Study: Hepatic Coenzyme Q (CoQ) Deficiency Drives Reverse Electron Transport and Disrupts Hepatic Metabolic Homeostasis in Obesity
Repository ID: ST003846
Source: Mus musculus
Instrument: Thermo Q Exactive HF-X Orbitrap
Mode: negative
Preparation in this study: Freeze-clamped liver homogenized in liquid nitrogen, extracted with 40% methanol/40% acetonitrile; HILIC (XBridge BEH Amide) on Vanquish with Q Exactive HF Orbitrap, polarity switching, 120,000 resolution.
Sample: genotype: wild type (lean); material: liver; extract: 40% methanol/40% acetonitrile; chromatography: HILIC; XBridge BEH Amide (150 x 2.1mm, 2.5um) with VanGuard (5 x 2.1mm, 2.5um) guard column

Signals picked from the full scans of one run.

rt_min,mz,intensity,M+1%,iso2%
7.92,139.001,3.3e5,-,-
7.92,221.004,2.4e5,7,-
7.94,179.056,3.3e6,6,1
7.94,239.077,1.7e6,8,1
7.94,161.046,2.5e5,-,-
8.05,131.046,5.4e5,4,-
8.05,129.020,3.9e5,5,-
8.08,147.030,2.0e6,5,1
8.16,324.094,4.1e5,13,-
8.16,119.017,3.2e5,3,-
8.21,204.971,2.2e5,-,-
8.30,146.046,2.0e7,6,1
8.30,128.035,1.7e6,5,-
8.30,102.056,1.5e6,-,-
8.30,168.028,1.0e6,5,-
8.30,250.031,3.8e5,9,-
8.30,315.081,3.2e5,-,-
8.30,228.049,2.7e5,6,-
8.30,244.014,2.7e5,-,-
8.32,134.865,3.2e6,-,-
8.32,136.863,7.8e5,-,-
8.32,288.120,4.3e5,12,-
8.32,664.117,2.9e5,26,-
8.41,133.014,3.0e7,5,1
8.41,115.004,2.3e6,4,1
8.41,89.025,7.1e5,3,-
8.47,299.006,3.1e5,9,-
8.56,160.062,8.1e5,7,-
8.61,132.030,2.0e6,4,1
8.61,247.971,2.3e5,7,45
8.61,88.041,2.1e5,-,-
8.65,134.866,2.6e6,-,-
8.65,136.863,7.4e5,-,-
8.65,156.912,6.8e5,-,-
8.65,232.764,5.4e5,-,-
8.67,112.923,3.7e5,-,-
8.67,234.762,3.3e5,-,-
8.67,230.766,3.3e5,-,-
8.67,304.061,2.5e5,-,-
8.69,158.910,2.8e5,-,-
8.76,172.958,1.3e6,-,-
8.76,154.948,3.2e5,-,-
8.83,403.556,8.2e5,4,-
8.89,346.056,6.6e6,11,1
8.89,428.059,4.2e5,12,-
8.89,123.902,4.2e5,-,-
8.89,174.954,2.4e5,-,-
8.92,194.906,9.6e5,-,-
8.99,171.007,2.8e7,3,1
8.99,343.020,6.1e6,-,-
8.99,96.960,2.9e6,-,-
8.99,78.959,1.4e6,-,-
8.99,270.932,1.2e6,-,-
8.99,248.984,1.2e6,3,4
8.99,253.010,8.7e5,4,4
8.99,268.974,5.3e5,-,-
8.99,212.963,3.9e5,-,-
8.99,365.002,3.5e5,-,-
9.01,326.961,6.6e5,-,-
9.01,321.088,6.0e5,11,5
9.01,192.988,2.8e5,-,-
9.01,304.115,2.2e5,-,-
9.03,132.982,3.0e5,-,-
9.08,662.102,4.6e6,22,5
9.08,540.054,1.0e6,14,-
9.10,606.074,7.6e6,17,4
9.10,122.970,3.5e6,-,-
9.10,98.972,3.1e6,-,-
9.10,178.945,2.7e6,-,-
9.10,302.534,1.7e6,20,-
9.10,180.941,9.6e5,-,-
9.10,318.885,5.8e5,17,68
9.10,406.934,4.3e5,14,95
9.10,355.088,4.1e5,-,-
9.10,390.919,3.3e5,-,-
9.10,179.945,2.4e5,8,39
9.10,100.968,2.2e5,-,-
9.12,238.912,1.9e6,-,-
9.12,176.949,1.1e6,-,-
9.12,240.908,8.3e5,-,-
9.12,628.057,6.0e5,19,-
9.12,96.976,4.3e5,-,-
9.12,316.889,2.8e5,23,-
9.12,239.911,2.6e5,9,40
9.12,131.035,2.4e5,-,-
9.14,236.916,2.0e6,-,-
9.14,333.059,1.6e6,9,-
9.14,234.921,6.8e5,-,-
9.14,296.937,3.7e5,-,-
9.14,294.942,2.9e5,-,-
9.14,237.916,2.6e5,-,-
9.17,229.012,1.9e6,5,2
9.17,174.954,3.9e5,-,-
9.17,117.019,2.4e5,-,-
9.19,323.029,4.7e6,10,2
9.19,345.011,2.1e5,10,-
9.26,172.958,2.3e6,-,-
9.26,154.948,5.6e5,-,-
9.26,196.994,3.2e5,-,-
9.26,547.121,3.1e5,-,-
